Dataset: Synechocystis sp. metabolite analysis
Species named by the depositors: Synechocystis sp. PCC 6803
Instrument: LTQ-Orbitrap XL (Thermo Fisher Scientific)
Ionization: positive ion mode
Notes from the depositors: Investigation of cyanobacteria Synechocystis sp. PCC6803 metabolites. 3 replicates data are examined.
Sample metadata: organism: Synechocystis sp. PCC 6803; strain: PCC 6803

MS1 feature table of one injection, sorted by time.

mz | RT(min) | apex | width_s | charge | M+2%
1621.1591 | 39.87 | 8.8e4 | 16 | - | -
830.8916 | 39.87 | 8.4e4 | 20 | 1 | -
307.9925 | 39.87 | 8.2e4 | 65 | - | -
405.2082 | 39.87 | 6.9e4 | 11 | - | -
420.6899 | 39.87 | 6.8e4 | 13 | - | -
811.4482 | 39.87 | 6.8e4 | 106 | - | -
545.9439 | 39.87 | 6.6e4 | 36 | - | -
810.8467 | 39.87 | 5.7e4 | 29 | - | -
940.3729 | 39.87 | 5.7e4 | 18 | - | -
609.2452 | 39.87 | 5.6e4 | 40 | - | -
1113.2085 | 39.87 | 5.4e4 | 11 | 3 | -
235.1752 | 39.87 | 5.1e4 | 31 | - | -
1088.8817 | 39.87 | 4.9e4 | 11 | - | -
1099.8696 | 39.87 | 4.8e4 | 16 | - | -
159.0916 | 39.87 | 4.7e4 | 18 | - | -
308.9981 | 39.87 | 4.7e4 | 29 | - | -
1215.6206 | 39.87 | 4.6e4 | 16 | - | -
921.1602 | 39.87 | 4.6e4 | 13 | - | -
424.9352 | 39.87 | 4.4e4 | 16 | - | -
235.1851 | 39.87 | 4.4e4 | 74 | - | -
558.5925 | 39.87 | 4.4e4 | 13 | - | -
1126.1904 | 39.87 | 4.3e4 | 13 | - | -
567.2527 | 39.87 | 3.9e4 | 14 | - | -
351.1133 | 39.87 | 3.9e4 | 25 | - | -
583.6330 | 39.87 | 3.8e4 | 20 | - | -
889.8651 | 39.87 | 3.8e4 | 34 | - | -
811.3646 | 39.87 | 3.8e4 | 13 | - | -
679.8155 | 39.87 | 3.8e4 | 59 | - | -
758.3941 | 39.87 | 3.8e4 | 27 | - | -
540.9610 | 39.87 | 3.6e4 | 22 | - | -
241.9714 | 39.87 | 3.5e4 | 30 | - | -
564.6255 | 39.87 | 3.4e4 | 61 | - | -
1204.9148 | 39.87 | 3.4e4 | 23 | - | -
554.9262 | 39.87 | 3.2e4 | 41 | - | -
810.4741 | 39.91 | 5.5e4 | 16 | 2 | -
415.9486 | 39.94 | 8.3e4 | 16 | - | -
529.5956 | 39.98 | 3.9e4 | 22 | - | -
1620.1571 | 40.02 | 1.0e5 | 16 | - | -
491.2562 | 40.02 | 6.1e4 | 13 | - | -
608.2734 | 40.02 | 6.1e4 | 36 | - | -
1912.1036 | 40.02 | 5.9e4 | 13 | - | -
1226.5811 | 40.02 | 4.6e4 | 47 | - | -
742.6978 | 40.02 | 4.6e4 | 18 | 3 | -
534.6087 | 40.02 | 4.5e4 | 29 | - | -
591.6412 | 40.02 | 4.4e4 | 13 | - | -
810.3561 | 40.02 | 4.4e4 | 20 | - | -
609.3294 | 40.02 | 4.2e4 | 13 | - | -
811.4871 | 40.02 | 3.7e4 | 31 | - | -
470.7444 | 40.02 | 3.3e4 | 27 | - | -
810.8066 | 40.02 | 3.3e4 | 38 | - | -
435.1445 | 40.02 | 3.2e4 | 24 | - | -
310.0054 | 40.06 | 7.1e4 | 34 | - | -
308.0066 | 40.13 | 9.5e4 | 68 | - | -
811.9426 | 40.13 | 3.9e4 | 58 | - | -
475.2356 | 40.20 | 4.2e4 | 60 | - | -
554.9262 | 40.20 | 4.0e4 | 51 | - | -
886.8865 | 40.20 | 3.9e4 | 42 | - | -
1220.5629 | 40.20 | 3.2e4 | 25 | - | -
1642.8071 | 40.20 | 3.2e4 | 122 | - | -
1290.9704 | 40.28 | 4.0e4 | 25 | - | -
931.3837 | 40.28 | 3.2e4 | 31 | - | -
519.7868 | 40.28 | 3.2e4 | 67 | - | -
1226.0809 | 40.32 | 5.1e4 | 38 | - | -
920.1575 | 40.32 | 4.5e4 | 40 | - | -
609.2314 | 40.36 | 5.2e4 | 12 | - | -
1175.0282 | 40.36 | 4.0e4 | 25 | - | -
810.9746 | 40.36 | 3.7e4 | 42 | - | -
810.5258 | 40.36 | 3.6e4 | 47 | 2 | -
867.4362 | 40.36 | 3.3e4 | 27 | - | -
310.9951 | 40.36 | 3.2e4 | 34 | - | -
820.6532 | 40.39 | 7.6e4 | 40 | - | -
309.9898 | 40.39 | 6.6e4 | 110 | - | -
1105.7085 | 40.43 | 3.6e4 | 88 | - | -
820.1523 | 40.54 | 2.2e5 | 11 | 1 | -
609.2977 | 40.54 | 1.7e5 | 27 | - | -
1123.6334 | 40.54 | 1.0e5 | 24 | 1 | -
310.0041 | 40.54 | 9.9e4 | 20 | - | -
587.6372 | 40.54 | 8.1e4 | 11 | - | -
920.8262 | 40.54 | 7.4e4 | 25 | - | -
1123.7377 | 40.54 | 6.9e4 | 79 | 1 | -
1224.6807 | 40.54 | 6.1e4 | 22 | - | -
1284.3110 | 40.54 | 6.1e4 | 13 | - | -
1283.6446 | 40.54 | 5.6e4 | 36 | - | -
879.3778 | 40.54 | 5.4e4 | 36 | - | -
324.2279 | 40.54 | 5.3e4 | 47 | - | -
1227.0833 | 40.54 | 5.0e4 | 25 | - | -
1680.7966 | 40.54 | 4.8e4 | 20 | - | -
235.1856 | 40.54 | 4.7e4 | 60 | - | -
1653.1475 | 40.54 | 4.5e4 | 20 | - | -
830.0366 | 40.54 | 4.3e4 | 29 | - | -
198.8255 | 40.54 | 4.2e4 | 22 | - | -
1215.8718 | 40.54 | 4.1e4 | 20 | - | -
830.7044 | 40.54 | 4.0e4 | 22 | - | -
1121.5330 | 40.54 | 4.0e4 | 20 | - | -
563.8369 | 40.54 | 3.6e4 | 38 | - | -
758.3947 | 40.54 | 3.3e4 | 20 | - | -
1127.8605 | 40.54 | 3.2e4 | 40 | - | -
549.2695 | 40.62 | 7.9e4 | 20 | - | -
996.4565 | 40.62 | 5.7e4 | 51 | - | -
815.9066 | 40.62 | 5.3e4 | 20 | - | -
1125.8560 | 40.62 | 4.1e4 | 24 | - | -
1120.2011 | 40.62 | 3.4e4 | 13 | - | -
546.6121 | 40.62 | 3.3e4 | 47 | - | -
498.2480 | 40.65 | 9.4e4 | 85 | - | -
563.3394 | 40.65 | 8.8e4 | 40 | - | -
810.3622 | 40.65 | 6.3e4 | 38 | - | -
491.5909 | 40.65 | 5.0e4 | 58 | - | -
349.1903 | 40.65 | 3.8e4 | 20 | - | -
810.3869 | 40.73 | 1.5e5 | 83 | - | -
810.4610 | 40.73 | 7.9e4 | 36 | 1 | -
497.7461 | 40.76 | 2.2e5 | 42 | - | -
555.3070 | 40.76 | 1.0e5 | 52 | - | -
533.7667 | 40.76 | 9.8e4 | 27 | - | -
870.8904 | 40.76 | 9.2e4 | 47 | - | -
582.7991 | 40.76 | 9.2e4 | 49 | - | -
878.8758 | 40.76 | 8.0e4 | 96 | - | -
811.4523 | 40.76 | 6.3e4 | 65 | - | -
810.8715 | 40.76 | 6.2e4 | 22 | - | -
583.6333 | 40.76 | 5.6e4 | 6 | - | -
546.2781 | 40.76 | 5.6e4 | 33 | - | -
831.3351 | 40.76 | 4.8e4 | 36 | - | -
609.3128 | 40.76 | 4.6e4 | 69 | - | -
616.4072 | 40.76 | 4.4e4 | 47 | - | -
1087.6803 | 40.76 | 4.0e4 | 65 | - | -
623.2602 | 40.76 | 3.9e4 | 38 | - | -
778.4750 | 40.76 | 3.8e4 | 42 | - | -
529.5955 | 40.76 | 3.5e4 | 15 | - | -
1124.7412 | 40.76 | 3.3e4 | 52 | - | -
608.2722 | 40.84 | 3.3e4 | 58 | - | -
609.3271 | 40.95 | 4.4e4 | 25 | - | -
781.9036 | 40.95 | 3.6e4 | 54 | - | -
609.2348 | 40.95 | 3.5e4 | 50 | - | -
198.8262 | 40.99 | 3.2e4 | 16 | - | -
310.0066 | 41.07 | 6.5e4 | 16 | - | -
820.4030 | 41.29 | 9.8e4 | 11 | - | -
1196.9227 | 41.29 | 5.2e4 | 18 | - | -
308.0131 | 41.36 | 3.6e4 | 50 | - | -
810.3616 | 41.40 | 6.4e4 | 23 | 2 | -
1430.1800 | 41.52 | 3.2e4 | 18 | - | -
1123.6335 | 41.55 | 4.7e4 | 16 | - | -
810.3465 | 41.59 | 4.9e4 | 27 | 2 | -
810.3871 | 41.74 | 1.4e5 | 34 | - | -
811.8911 | 41.74 | 3.9e4 | 32 | - | -
311.9997 | 41.78 | 3.4e4 | 16 | - | -
